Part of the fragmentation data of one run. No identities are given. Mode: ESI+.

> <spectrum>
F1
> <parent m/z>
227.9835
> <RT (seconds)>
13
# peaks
* 90.9493 ... 1000
* 97.9688 ... 264
* 108.9596 ... 345
* 113.9649 ... 570
* 114.9772 ... 250
* 118.9444 ... 447
* 119.9545 ... 180
* 126.9697 ... 197
* 131.9767 ... 500
* 135.9466 ... 257
* 136.9025 ... 169
* 136.9552 ... 655
* 150.9605 ... 190
* 153.9589 ... 204

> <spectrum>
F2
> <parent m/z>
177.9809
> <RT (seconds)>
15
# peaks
* 84.9591 ... 192
* 89.9406 ... 215
* 90.9495 ... 1000
* 91.0562 ... 212
* 97.0074 ... 125
* 107.9504 ... 199
* 114.9766 ... 242
* 119.0474 ... 121
* 125.9619 ... 397
* 130.9994 ... 162
* 132.9634 ... 158
* 146.9651 ... 286
* 149.0110 ... 175
* 153.9476 ... 118

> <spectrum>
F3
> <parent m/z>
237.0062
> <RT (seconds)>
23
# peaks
* 88.9691 ... 131
* 90.9508 ... 214
* 91.9562 ... 134
* 106.9787 ... 146
* 108.9600 ... 250
* 116.9655 ... 286
* 117.9665 ... 244
* 118.9651 ... 173
* 134.9770 ... 390
* 146.9800 ... 149
* 151.9775 ... 333
* 164.9873 ... 1000
* 174.9801 ... 188
* 204.9433 ... 173

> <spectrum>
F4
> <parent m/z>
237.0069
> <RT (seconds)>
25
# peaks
* 90.9514 ... 229
* 92.0624 ... 202
* 106.9811 ... 321
* 116.9630 ... 427
* 132.9602 ... 248
* 146.9773 ... 183
* 150.9673 ... 271
* 151.9771 ... 183
* 152.9841 ... 275
* 162.9731 ... 321
* 164.9841 ... 1000
* 166.9789 ... 174
* 181.9926 ... 193
* 212.9977 ... 239

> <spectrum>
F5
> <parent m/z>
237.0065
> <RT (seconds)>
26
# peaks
* 90.9484 ... 254
* 101.9473 ... 191
* 102.9494 ... 160
* 106.9694 ... 240
* 108.9617 ... 332
* 115.9579 ... 149
* 116.9659 ... 180
* 134.9759 ... 238
* 151.9775 ... 260
* 154.9716 ... 113
* 162.9667 ... 110
* 164.9847 ... 1000
* 186.9362 ... 135
* 219.2188 ... 116

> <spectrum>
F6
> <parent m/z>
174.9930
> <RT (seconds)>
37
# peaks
* 80.9947 ... 202
* 81.0191 ... 202
* 84.9618 ... 1000
* 89.9668 ... 188
* 92.9026 ... 170
* 95.0088 ... 184
* 97.0080 ... 399
* 99.0070 ... 229
* 107.9542 ... 184
* 110.9109 ... 318
* 120.9815 ... 273
* 125.0157 ... 166
* 133.0070 ... 220
* 153.9473 ... 161

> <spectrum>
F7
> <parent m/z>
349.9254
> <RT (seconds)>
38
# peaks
* 136.0636 ... 232
* 152.9775 ... 224
* 154.9608 ... 136
* 155.9776 ... 148
* 156.9936 ... 132
* 167.0242 ... 144
* 197.8896 ... 148
* 198.9014 ... 232
* 204.9231 ... 136
* 209.1004 ... 168
* 211.8996 ... 140
* 226.8939 ... 1000
* 237.9212 ... 148
* 288.8346 ... 140

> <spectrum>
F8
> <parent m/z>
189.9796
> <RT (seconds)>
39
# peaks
* 84.9588 ... 226
* 90.9479 ... 1000
* 100.9486 ... 217
* 100.9699 ... 204
* 108.9632 ... 328
* 116.9620 ... 455
* 118.9442 ... 349
* 118.9830 ... 319
* 121.9701 ... 400
* 134.9747 ... 766
* 136.9577 ... 438
* 152.9860 ... 238
* 154.9625 ... 243
* 162.9666 ... 200

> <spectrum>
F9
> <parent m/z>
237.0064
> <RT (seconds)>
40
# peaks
* 90.9496 ... 813
* 100.9707 ... 221
* 100.9966 ... 164
* 108.9624 ... 416
* 120.9580 ... 160
* 126.9719 ... 267
* 131.0503 ... 156
* 132.9588 ... 191
* 134.9762 ... 496
* 151.9641 ... 237
* 164.9858 ... 1000
* 174.9870 ... 149
* 179.0027 ... 153
* 188.9689 ... 153

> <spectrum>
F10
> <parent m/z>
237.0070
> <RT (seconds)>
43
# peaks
* 80.0518 ... 150
* 88.9689 ... 163
* 90.9489 ... 1000
* 108.9596 ... 283
* 116.9636 ... 260
* 120.9617 ... 173
* 134.9761 ... 983
* 135.9738 ... 260
* 136.9753 ... 287
* 146.9734 ... 240
* 152.9845 ... 237
* 154.9663 ... 153
* 164.9848 ... 910
* 186.9417 ... 133

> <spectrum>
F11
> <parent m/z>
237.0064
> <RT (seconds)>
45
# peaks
* 74.9548 ... 170
* 90.9438 ... 160
* 91.9576 ... 163
* 100.9442 ... 235
* 108.9602 ... 371
* 116.9667 ... 265
* 118.9476 ... 153
* 134.9760 ... 490
* 149.0614 ... 150
* 152.9835 ... 408
* 164.8984 ... 150
* 164.9864 ... 1000
* 165.9731 ... 177
* 191.0089 ... 275

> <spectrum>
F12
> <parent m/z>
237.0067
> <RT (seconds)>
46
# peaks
* 90.9518 ... 256
* 104.9658 ... 231
* 106.9779 ... 248
* 115.9529 ... 344
* 116.9656 ... 298
* 118.9686 ... 189
* 132.9062 ... 265
* 134.9742 ... 777
* 136.0879 ... 193
* 136.9534 ... 319
* 151.9795 ... 323
* 164.9849 ... 1000
* 168.9796 ... 206
* 213.8955 ... 210

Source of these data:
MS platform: maXis
Run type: blank
Dataset: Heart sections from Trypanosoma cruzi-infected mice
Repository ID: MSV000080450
